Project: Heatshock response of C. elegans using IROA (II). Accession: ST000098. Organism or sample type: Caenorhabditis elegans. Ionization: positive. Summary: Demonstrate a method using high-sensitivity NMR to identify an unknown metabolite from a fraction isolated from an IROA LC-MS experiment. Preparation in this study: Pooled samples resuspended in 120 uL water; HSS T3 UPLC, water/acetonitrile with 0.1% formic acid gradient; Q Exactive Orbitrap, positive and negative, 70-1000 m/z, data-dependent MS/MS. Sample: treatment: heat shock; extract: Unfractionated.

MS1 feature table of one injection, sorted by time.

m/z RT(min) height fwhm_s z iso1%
105.1007 4.93 5.6e6 3 - -
442.2874 4.93 5.2e6 3 - -
443.2904 4.93 4.5e6 3 1 43
445.2361 4.93 4.3e6 3 - -
433.1960 4.93 3.6e6 3 1 33
449.2488 4.93 3.2e6 3 - -
193.1814 4.93 3.2e6 3 - -
104.0973 4.93 3.2e6 3 1 11
140.0795 4.93 2.2e6 3 - -
124.0943 4.93 2.0e6 3 - -
126.1011 4.93 1.9e7 3 - -
122.0876 4.93 1.5e7 3 - -
172.1058 4.93 9.4e6 3 - -
121.0649 4.93 9.2e6 3 - -
163.0755 4.93 8.6e6 3 - -
184.1157 4.93 8.3e6 3 - -
185.1190 4.93 6.9e6 3 - -
111.0812 4.93 5.1e6 2 - -
171.1023 4.93 5.0e6 5 - -
197.1948 4.93 5.0e6 3 - -
441.2840 4.93 4.1e6 3 - -
125.0978 4.93 3.3e6 3 - -
444.2330 4.93 3.1e6 3 - -
440.2807 4.93 3.0e6 3 - -
295.1290 4.93 2.5e6 3 - -
196.1915 4.93 2.3e6 3 - -
113.0598 4.93 2.3e6 4 - -
296.1323 4.93 2.0e6 3 - -
122.0683 4.94 3.7e6 3 1 16
123.0909 4.94 3.3e6 3 - -
131.0493 4.94 2.3e6 3 - -
118.0653 4.94 1.8e6 3 - -
164.0789 4.94 3.6e6 3 - -
190.1293 4.94 2.8e6 3 - -
89.5068 4.96 4.7e6 4 - -
110.5219 4.96 2.4e6 3 - -
83.0604 4.96 1.0e7 46 - -
81.5206 4.96 4.5e6 8 - -
98.5121 4.97 7.4e6 221 - -
226.1266 4.97 1.7e6 3 - -
